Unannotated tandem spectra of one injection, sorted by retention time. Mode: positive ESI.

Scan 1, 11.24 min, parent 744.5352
strong (>30%): 744.536
medium (5-30%): 742.531 741.973 688.491 686.513 631.427 544.091 540.985 539.344 520.288 356.751 341.223 295.184 284.812 258.160 250.872 233.074 197.020 157.128 132.988 117.087 89.062

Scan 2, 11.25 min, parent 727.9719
strong (>30%): 727.963 699.462 477.397 391.279 294.140 249.131 239.091 195.150
medium (5-30%): 685.436 618.395 608.963 569.712 460.762 393.292 357.183 312.152 240.103 229.136 229.046 203.130 200.121 134.999

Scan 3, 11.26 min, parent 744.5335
strong (>30%): 744.537
medium (5-30%): 742.518 685.514 684.508 573.390 525.287 503.377 454.451 395.233 394.293 374.235 341.189 338.891 337.253 309.152 308.147 289.200 269.991 205.998 200.121 154.988 81.070

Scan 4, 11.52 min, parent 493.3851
strong (>30%): 493.385 381.260
medium (5-30%): 491.354 490.430 472.796 433.308 415.807 383.261 382.260 380.289 336.794 324.197 318.794 289.803 270.148 252.926 223.128 193.991 184.894 170.963 135.003 121.902

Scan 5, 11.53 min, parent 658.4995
strong (>30%): 658.499 656.486
medium (5-30%): 546.377 545.380 544.353 492.495 437.220 435.238 432.231 415.220 410.788 310.224 291.229 284.815 277.169 259.125 225.111 225.078 218.920 216.924 191.130 176.063

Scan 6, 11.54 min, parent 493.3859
strong (>30%): 493.386 381.263
medium (5-30%): 383.260 382.267 356.990 318.801 270.137 269.137 184.886 176.061 173.153
weak (<5%): 469.978 424.806 409.259 397.789 381.318 380.759 223.143 216.854 207.892 162.055 161.100

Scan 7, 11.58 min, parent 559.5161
strong (>30%): 559.515
medium (5-30%): 557.459 556.381 547.780 493.393 491.389 469.069 459.202 433.391 408.982 392.867 352.813 339.196 339.166 333.272 261.152 260.853 222.980 206.890 184.114 166.091 134.999

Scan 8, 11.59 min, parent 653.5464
strong (>30%): 546.365 544.357 432.234 282.133 281.123 280.118 265.124 264.125 262.105 225.076 192.137 135.000
medium (5-30%): 651.481 595.467 320.109 282.313 207.059 197.079 189.981 164.114 106.959 80.981

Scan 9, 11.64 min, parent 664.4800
strong (>30%): 662.466 661.464 225.076
medium (5-30%): 664.479 660.509 623.352 602.446 601.449 548.392 489.320 460.899 449.305 331.225 270.858 267.173 227.100 225.113 209.100 207.066 180.085 161.058 132.020

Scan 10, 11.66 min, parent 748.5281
strong (>30%): 748.533 688.512 666.532 226.951
medium (5-30%): 746.526 745.535 744.540 690.532 689.523 689.513 615.046 613.558 579.442 450.279 446.264 443.279 424.270 286.980 262.167 203.073 193.012 185.126

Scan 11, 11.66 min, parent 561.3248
strong (>30%): 561.323 559.518 559.374
medium (5-30%): 559.597 559.246 558.467 538.338 524.286 457.304 452.321 451.295 448.172 374.250 256.992 254.097 200.965 193.012 190.016 162.998 158.962 82.942 51.930

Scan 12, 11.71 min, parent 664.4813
strong (>30%): 664.487 662.473 661.468 647.033 603.465 551.371 489.308 392.043 375.274 364.179 313.728 281.248 257.920 243.981 227.090 225.078 199.096 133.036
medium (5-30%): 662.421 539.239 379.197 127.074

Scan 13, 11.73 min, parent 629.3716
strong (>30%): 629.371
medium (5-30%): 627.490 576.097 492.239 461.381 393.047 372.135 371.162 345.278 324.788 301.164 295.085 250.180 244.090 226.945 205.021 135.003 134.021 115.961 102.116 97.064 90.978

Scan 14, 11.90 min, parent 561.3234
strong (>30%): 561.323 559.379
medium (5-30%): 559.516 559.474 516.464 515.317 504.312 499.165 457.274 408.921 389.269 385.264 357.236 330.856 325.125 281.178 255.061 233.153 231.066 166.099 148.999 138.911

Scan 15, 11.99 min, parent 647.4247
strong (>30%): 609.427 608.418
medium (5-30%): 608.802 608.650 597.379 540.352 497.377 416.059 410.293 381.224 343.220 287.179 282.312 281.268 262.251 238.102 193.118 184.883 178.084 158.963 156.143 117.091

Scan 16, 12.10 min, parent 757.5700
strong (>30%): 757.568 87.043
medium (5-30%): 712.286 700.510 645.541 645.442 581.752 465.018 463.361 431.267 400.388 385.170 371.093 355.271 355.070 345.219 303.161 264.125 262.967 261.178 229.149 184.071

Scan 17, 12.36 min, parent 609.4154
strong (>30%): 609.416
medium (5-30%): 606.489 588.372 474.405 439.071 434.335 433.271 404.947 403.257 388.211 374.909 371.160 345.097 339.162 336.707 331.250 272.969 242.942 213.010 200.963 132.988 87.045

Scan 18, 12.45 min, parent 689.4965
strong (>30%): 689.498
medium (5-30%): 687.439 686.436 619.452 603.467 578.380 577.375 541.392 507.334 496.305 465.258 447.281 419.805 295.123 286.903 226.951 189.017 186.995 184.071 139.167 113.129 105.129

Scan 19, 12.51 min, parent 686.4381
strong (>30%): 686.432 683.437 615.386 473.167 410.893 405.947 349.991 295.133 294.965 276.926 257.063 239.055 235.162 211.071 200.122 177.054 157.120 145.083 133.088 107.050 89.062 80.945

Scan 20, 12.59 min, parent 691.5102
strong (>30%): 691.508 689.498
medium (5-30%): 635.440 580.399 579.385 577.357 532.365 446.966 421.008 388.215 356.159 327.229 317.209 308.151 242.273 233.900 226.950 216.951 158.968 152.077 134.999 96.929

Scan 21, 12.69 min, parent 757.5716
strong (>30%): 757.566
medium (5-30%): 755.572 755.515 695.328 689.512 645.441 549.365 355.078 352.894 348.824 314.019 299.055 294.968 261.167 249.027 205.075 203.141 190.013 184.891 184.073 155.059 87.896

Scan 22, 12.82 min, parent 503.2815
strong (>30%): 503.280
medium (5-30%): 501.517 501.367 501.277 459.274 458.306 457.302 457.272 446.281 438.105 433.006 405.219 385.182 353.231 338.983 306.886 257.078 247.127 207.892 176.071 146.022 126.025

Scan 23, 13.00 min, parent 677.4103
strong (>30%): 677.409
medium (5-30%): 647.418 611.208 585.382 565.309 539.389 468.970 416.976 400.173 371.150 369.238 336.794 319.110 302.058 270.002 263.196 242.859 226.946 205.053 191.111 120.987 107.963

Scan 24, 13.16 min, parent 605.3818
strong (>30%): 538.397 537.392
medium (5-30%): 603.405 539.393 537.476 534.026 474.782 465.867 429.283 393.190 369.017 343.119 289.262 288.151 274.024 272.972 251.216 209.106 197.931 146.984 94.064 87.042

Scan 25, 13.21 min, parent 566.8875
strong (>30%): 226.951 158.964
medium (5-30%): 565.384 564.590 564.416 563.344 537.546 508.338 427.300 332.877 311.293 310.319 298.864 295.946 294.947 282.278 253.024 227.964 221.111 185.235 160.040 90.979

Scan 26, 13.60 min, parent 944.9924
strong (>30%): 944.988 838.874 789.594 775.725 773.064 771.230 692.372 523.758 485.243 467.761 401.148 386.837 331.847 314.923 296.857 291.957 282.885 278.899 266.927 248.886 230.897 215.918

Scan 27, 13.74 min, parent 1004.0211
strong (>30%): 943.992
medium (5-30%): 959.961 944.996 943.611 924.088 923.025 922.031 856.863 811.267 720.104 699.356 697.722 565.705 480.734 329.000 308.130 279.909 261.010 237.179 203.141 177.978 173.119

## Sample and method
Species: Mus musculus
Acquired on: maXis
Preparation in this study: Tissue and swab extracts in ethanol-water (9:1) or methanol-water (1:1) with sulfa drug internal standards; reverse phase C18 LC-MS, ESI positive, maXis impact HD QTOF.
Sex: female
Extract: ethanol-water (9:1)
Method: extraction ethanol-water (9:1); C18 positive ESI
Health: healthy
Genotype: specific pathogen free
Data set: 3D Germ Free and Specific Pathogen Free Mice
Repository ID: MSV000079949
